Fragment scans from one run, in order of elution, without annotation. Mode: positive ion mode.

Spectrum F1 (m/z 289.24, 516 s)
m/z	I
280.2125	651
271.9800	931
271.0635	1000
270.1648	302
252.7793	83
247.8440	675
243.2132	928
241.1149	129
231.1142	86
230.1149	135
226.7738	436
221.1777	569
216.9608	235
195.0618	301
192.0075	355
187.1698	206
180.0770	239
174.2092	47
158.9569	141
156.1268	122
145.1134	459
123.0983	275
99.9119	204

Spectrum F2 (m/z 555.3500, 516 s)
m/z	I
537.9366	89
537.0485	244
523.4421	26
522.6967	197
520.2445	86
513.1456	102
512.4978	28
509.1072	95
497.9502	54
466.2140	642
445.7264	22
440.0252	20
405.1571	78
343.2170	1000
330.8713	30
279.1655	50
254.1751	46

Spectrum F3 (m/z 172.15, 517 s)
m/z	I
163.0332	23
160.1461	122
155.1203	271
154.0556	337
150.9511	114
145.1432	34
144.0123	88
141.0605	30
137.0769	40
130.9342	249
116.0705	116
100.0591	30
89.9836	633
88.9422	1000
71.9798	118

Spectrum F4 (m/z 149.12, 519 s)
m/z	I
130.9568	1000
120.8677	178
117.0433	761
107.9867	234
105.9447	52
104.9039	106
103.9763	71
102.9725	41
80.9783	70
68.9410	31

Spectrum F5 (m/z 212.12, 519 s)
m/z	I
195.0430	1000
194.0287	93
170.9674	43
170.1407	70
150.0108	25
118.8969	876
93.9480	773

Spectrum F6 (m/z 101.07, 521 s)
m/z	I
82.9418	644
72.9896	168
58.9078	1000
55.9600	63

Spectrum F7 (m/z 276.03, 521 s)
m/z	I
259.1737	23
258.0790	199
257.2017	120
252.2092	54
241.0458	114
234.8505	1000
234.1527	23
231.0371	24
218.7534	28
208.0277	26
204.1380	64
197.2239	48
187.8541	44
183.8604	23
170.0223	68
159.1710	35
147.9533	43
119.0313	26
88.0833	21

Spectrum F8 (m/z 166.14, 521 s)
m/z	I
152.9538	42
151.0373	42
148.9544	1000
148.0181	356
139.0455	20
138.1122	96
128.1699	54
125.9688	94
124.8327	283
123.9932	680
120.0094	384
82.9527	47

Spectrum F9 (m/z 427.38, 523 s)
m/z	I
421.2708	146
410.2615	164
409.2429	131
395.2006	106
390.9875	136
386.0684	49
382.3213	156
316.1347	65
315.1843	122
301.1630	161
297.8139	65
291.3616	25
287.0376	1000
268.8631	842
229.0768	148
215.1835	136
167.1149	31
153.1109	24
147.0867	44
140.9830	190
129.0547	510

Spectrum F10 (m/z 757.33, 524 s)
m/z	I
689.6360	304
674.6987	239
638.1660	305
606.2500	54
574.1131	150
562.4990	250
557.3725	188
536.0795	1000
529.0117	234
514.2976	101
440.3333	52
401.1415	101
278.8333	34

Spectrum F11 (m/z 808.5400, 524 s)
m/z	I
719.3676	1000
711.5881	982
682.2500	214
593.3718	463
526.2500	372
464.2122	760

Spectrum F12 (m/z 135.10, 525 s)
m/z	I
117.0445	483
113.9727	51
107.0292	38
92.8650	142
88.8678	1000
72.8746	328
67.0187	68

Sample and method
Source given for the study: sea water
MS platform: TSQ Vantage (Thermo Scientific)
Sample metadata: method: reverse phase LC, TSQ Vantage SRM, ESI; setting: coastal bay, surface water; material: surface seawater
Dataset: MetaboLights MTBLS293 - GNPS Metabolites from surface seawater collected in Narragansett Bay
MassIVE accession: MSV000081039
